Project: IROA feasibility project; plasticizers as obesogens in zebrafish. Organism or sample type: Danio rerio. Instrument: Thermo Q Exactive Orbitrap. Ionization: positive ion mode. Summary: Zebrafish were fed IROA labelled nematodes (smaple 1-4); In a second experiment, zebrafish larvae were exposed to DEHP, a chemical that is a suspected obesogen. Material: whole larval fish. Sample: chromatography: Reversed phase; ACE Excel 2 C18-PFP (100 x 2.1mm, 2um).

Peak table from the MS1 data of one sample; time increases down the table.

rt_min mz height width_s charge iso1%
16.98 699.594 5.2e4 23 - -
16.98 206.894 4.2e4 24 - -
16.98 330.204 9.0e4 31 - -
16.98 353.218 5.5e4 23 - -
16.98 81.521 5.0e4 3 - -
16.99 165.113 2.4e5 71 - -
16.99 226.951 1.2e5 27 - -
16.99 72.081 6.0e4 20 - -
16.99 206.140 5.7e4 24 - -
16.99 141.102 5.3e4 26 - -
17.00 146.980 2.3e5 37 1 5
17.00 123.092 1.2e5 21 - -
17.00 108.081 7.2e4 21 - -
17.01 112.087 3.0e5 1 - -
17.01 151.098 1.3e5 3 - -
17.01 115.086 9.1e4 19 - -
17.01 86.060 7.7e4 3 - -
17.01 129.066 6.1e4 17 - -
17.01 142.098 6.0e4 5 - -
17.02 117.066 3.2e5 2 - -
17.02 100.063 2.9e5 4 1 4
17.02 114.068 1.3e5 3 - -
17.02 150.090 9.4e4 2 - -
17.02 127.086 8.3e4 2 - -
17.02 181.108 7.1e4 2 - -
17.02 76.039 6.3e4 2 - -
17.02 218.104 3.9e4 1 - -
17.02 75.055 3.9e4 1 - -
17.02 216.124 3.9e4 1 - -
17.02 73.052 3.1e5 4 - -
17.02 152.082 2.9e5 4 - -
17.02 162.090 1.9e5 2 - -
17.02 154.098 1.6e5 2 - -
17.02 97.052 1.6e5 2 - -
17.02 147.067 1.5e5 5 - -
17.02 165.078 1.4e5 3 - -
17.02 177.077 1.3e5 3 - -
17.02 106.040 1.2e5 5 - -
17.02 169.085 8.1e4 2 - -
17.02 188.092 7.0e4 4 - -
17.02 141.079 6.9e4 3 - -
17.02 72.068 5.4e4 4 - -
17.02 178.084 1.6e5 5 - -
17.02 146.071 1.1e5 3 - -
17.02 135.067 1.1e5 3 - -
17.02 119.060 8.2e4 24 - -
17.02 97.063 7.9e4 1 - -
17.02 214.109 6.5e4 3 - -
17.02 119.048 5.2e4 1 - -
17.02 190.085 4.3e4 3 - -
17.03 138.102 2.3e5 4 - -
17.03 108.056 3.1e5 2 - -
17.03 82.042 1.4e5 1 - -
17.03 81.064 1.4e5 2 - -
17.03 81.027 1.1e5 1 - -
17.03 150.103 8.6e4 3 - -
17.03 94.040 6.6e4 4 - -
17.03 164.082 4.2e4 2 - -
17.03 136.050 3.0e5 4 - -
17.03 80.050 2.5e5 4 - -
17.03 139.074 1.0e5 3 - -
17.03 190.117 4.5e4 3 - -
17.03 116.037 4.0e4 2 - -
17.04 108.097 1.7e5 3 - -
17.04 100.052 1.2e5 3 - -
17.04 191.092 2.6e5 4 - -
17.04 137.094 7.1e4 9 - -
17.05 159.066 2.7e5 5 - -
17.05 215.116 2.6e5 5 - -
17.05 199.085 2.1e5 3 - -
17.05 109.039 2.0e5 5 - -
17.05 81.025 1.5e5 3 - -
17.05 173.082 1.5e5 7 - -
17.05 154.092 1.4e5 15 - -
17.05 198.107 9.6e4 3 - -
17.05 117.032 4.4e4 1 - -
17.05 90.055 4.1e4 2 - -
17.05 122.047 2.7e5 3 - -
17.05 82.042 2.2e5 8 - -
17.05 161.094 2.1e5 2 - -
17.05 166.085 2.1e5 5 - -
17.05 106.048 1.1e5 3 - -
17.05 230.135 7.5e4 3 - -
17.05 154.061 4.7e4 2 - -
17.05 200.093 2.2e5 6 - -
17.05 150.066 1.9e5 11 - -
17.05 187.098 5.3e4 3 - -
17.06 115.050 1.7e5 6 - -
17.06 181.099 5.6e4 1 - -
17.06 120.068 1.1e5 4 - -
17.06 104.037 1.6e5 5 - -
17.06 194.116 9.5e4 4 - -
17.06 176.045 4.4e4 3 - -
17.07 139.069 8.4e4 4 - -
17.07 137.058 6.7e4 5 - -
17.07 183.064 5.8e4 4 - -
17.07 112.087 4.9e4 2 - -
17.07 180.089 1.6e5 8 - -
17.07 225.098 1.1e5 6 - -
17.07 248.113 9.4e4 5 - -
